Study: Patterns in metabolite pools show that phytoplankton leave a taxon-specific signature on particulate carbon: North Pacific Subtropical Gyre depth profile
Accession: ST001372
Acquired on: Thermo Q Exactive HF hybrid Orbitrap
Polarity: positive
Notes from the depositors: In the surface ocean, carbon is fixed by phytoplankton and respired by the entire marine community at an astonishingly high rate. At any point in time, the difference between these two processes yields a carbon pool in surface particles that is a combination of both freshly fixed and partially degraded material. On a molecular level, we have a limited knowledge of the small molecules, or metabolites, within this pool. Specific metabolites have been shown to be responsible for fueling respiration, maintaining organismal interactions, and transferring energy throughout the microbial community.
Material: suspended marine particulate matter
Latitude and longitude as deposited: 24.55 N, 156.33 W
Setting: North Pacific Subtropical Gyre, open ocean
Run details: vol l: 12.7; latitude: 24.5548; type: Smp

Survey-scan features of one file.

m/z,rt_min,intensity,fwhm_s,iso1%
126.972,3.18,1.7e5,3,-
110.522,3.18,1.7e5,3,-
149.941,3.18,1.6e5,3,-
131.930,3.18,1.4e5,3,-
90.948,3.18,1.1e5,4,-
213.983,3.18,1.0e5,3,-
184.986,3.18,1.0e5,4,-
167.999,3.18,9.1e4,3,-
180.990,3.18,8.5e4,4,-
183.989,3.18,7.1e4,4,-
116.972,3.18,5.8e4,7,-
185.965,3.18,5.6e4,3,-
151.938,3.18,4.9e4,4,-
170.961,3.18,4.8e4,3,-
139.963,3.18,3.9e4,5,-
186.981,3.18,3.7e4,4,-
221.170,3.19,7.7e4,5,-
196.550,3.19,3.3e4,2,-
252.973,3.19,3.2e4,9,-
215.980,3.19,3.2e4,3,-
334.140,3.22,7.5e4,6,-
120.056,3.22,4.0e4,142,-
129.055,3.22,3.8e4,11,-
127.087,3.22,3.3e5,171,5
135.077,3.22,1.5e5,154,-
161.092,3.22,5.2e4,75,-
132.077,3.22,5.1e4,128,-
176.103,3.22,4.8e4,140,-
130.069,3.22,3.5e4,80,-
149.056,3.22,3.2e4,119,-
137.071,3.22,3.2e4,60,-
118.069,3.24,4.8e4,5,-
143.101,3.24,3.7e4,134,-
393.153,3.25,5.9e4,5,-
115.964,3.28,3.1e5,2,-
99.014,3.28,7.5e4,2,-
109.522,3.29,1.0e5,3,-
216.095,3.29,1.0e5,6,-
222.650,3.29,3.5e4,45,-
184.540,3.29,1.2e5,3,-
